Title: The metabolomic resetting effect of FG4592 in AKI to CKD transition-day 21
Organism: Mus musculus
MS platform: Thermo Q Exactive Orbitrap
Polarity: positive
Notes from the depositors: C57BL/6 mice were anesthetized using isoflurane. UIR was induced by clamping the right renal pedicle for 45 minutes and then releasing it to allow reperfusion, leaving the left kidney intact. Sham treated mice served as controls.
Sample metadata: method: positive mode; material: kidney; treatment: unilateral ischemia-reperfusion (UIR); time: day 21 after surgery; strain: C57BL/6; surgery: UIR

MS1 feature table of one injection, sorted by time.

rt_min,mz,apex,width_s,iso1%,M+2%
8.43,151.1,4.8e5,20,-,-
8.43,90.5,3.6e5,11,-,-
8.43,187.1,3.2e5,6,-,-
8.45,144.1,8.8e5,12,-,-
8.45,110.5,2.7e5,20,-,-
8.45,137.1,2.3e5,14,-,-
8.48,205.1,2.0e6,6,15,-
8.48,199.2,8.8e5,64,-,-
8.48,216.1,1.8e5,9,-,-
8.50,157.0,3.5e5,24,-,-
8.50,138.1,3.3e5,5,-,-
8.50,169.1,1.9e5,9,-,-
8.53,132.1,3.2e6,6,6,-
8.53,357.7,1.1e6,5,-,-
8.53,216.1,2.5e5,6,-,-
8.53,105.0,2.3e5,6,-,-
8.56,357.2,2.8e6,6,-,-
8.56,102.1,1.8e6,6,8,-
8.56,713.4,1.3e6,6,37,-
8.56,186.1,5.2e5,6,-,-
8.56,221.1,2.8e5,17,-,-
8.56,117.1,2.1e5,6,-,-
8.58,144.1,7.6e5,6,-,-
8.58,204.1,7.3e5,6,-,-
8.58,125.1,1.7e5,11,-,-
8.61,205.1,2.3e6,12,13,-
8.61,143.0,6.9e5,214,-,-
8.61,144.1,5.5e5,23,-,-
8.61,212.2,2.6e5,6,-,-
8.61,172.1,2.3e5,70,-,-
8.61,168.1,1.9e5,35,-,-
8.61,100.1,1.8e5,14,-,-
8.63,166.1,1.0e6,9,-,-
8.63,194.1,7.9e5,23,20,-
8.63,107.1,5.3e5,15,13,-
8.63,139.0,4.9e5,32,-,-
8.63,90.5,3.4e5,15,-,-
8.63,169.1,2.2e5,17,-,-
8.66,316.2,1.2e6,6,-,-
8.66,104.1,9.6e5,203,-,-
8.66,114.1,9.0e5,43,9,-
8.66,88.1,4.4e5,87,-,-
8.66,138.1,3.5e5,6,-,-
8.66,141.1,2.8e5,6,-,-
8.66,154.1,2.0e5,21,-,-
8.68,204.1,2.2e6,6,-,-
8.68,158.1,7.3e5,8,-,-
8.68,260.2,5.7e5,6,-,-
8.68,237.2,2.5e5,8,-,-
8.71,301.1,1.2e6,31,-,-
8.71,111.0,1.0e6,249,-,-
8.71,171.1,3.1e5,9,-,-
8.71,133.1,2.5e5,6,-,-
8.74,132.1,2.7e6,12,8,-
8.74,244.1,2.0e6,6,14,-
8.74,186.1,1.6e6,6,-,-
8.74,306.2,1.5e6,6,-,-
8.74,136.1,8.4e5,15,-,-
8.74,151.1,4.8e5,15,-,-
8.74,211.1,3.6e5,12,-,-
8.74,266.1,2.7e5,11,-,-
8.74,163.0,2.6e5,156,-,-
8.74,226.1,2.5e5,11,-,-
8.74,137.1,2.0e5,14,-,-
8.74,100.1,1.9e5,8,-,-
8.76,144.1,8.2e5,11,-,-
8.76,169.1,2.3e5,11,-,-
8.76,99.1,2.2e5,27,-,-
8.79,132.1,2.8e6,6,7,6
8.79,233.1,1.8e6,6,13,-
8.79,130.1,8.6e5,29,-,-
8.79,217.2,2.7e5,9,-,-
8.79,181.1,2.2e5,9,-,-
8.79,153.1,2.0e5,129,-,-
8.81,242.2,3.3e6,11,-,-
8.81,113.0,1.5e6,29,-,-
8.81,172.1,1.3e6,11,10,-
8.81,128.1,8.4e5,24,-,-
8.81,127.1,6.3e5,14,-,-
8.81,91.1,2.5e5,8,-,-
8.81,191.1,2.5e5,21,-,-
8.81,155.1,2.2e5,15,-,-
8.81,705.1,2.2e5,21,-,-
8.81,117.1,2.1e5,23,-,-
8.81,705.3,2.1e5,9,-,-
8.81,413.2,2.0e5,4,-,-
8.84,243.2,2.6e6,5,-,-
8.84,123.1,1.3e6,40,-,-
8.84,166.1,1.0e6,14,-,-
8.84,146.1,4.3e5,41,-,-
8.84,154.1,2.1e5,8,-,-
8.86,205.1,2.3e6,20,13,-
8.86,171.1,2.3e6,27,-,-
8.86,102.1,2.1e6,133,-,-
8.86,111.1,8.3e5,38,9,-
8.86,129.1,6.4e5,41,-,-
8.86,143.1,6.4e5,6,-,-
8.86,90.5,3.8e5,8,-,-
8.86,187.1,3.6e5,18,-,-
8.86,705.2,2.3e5,21,-,-
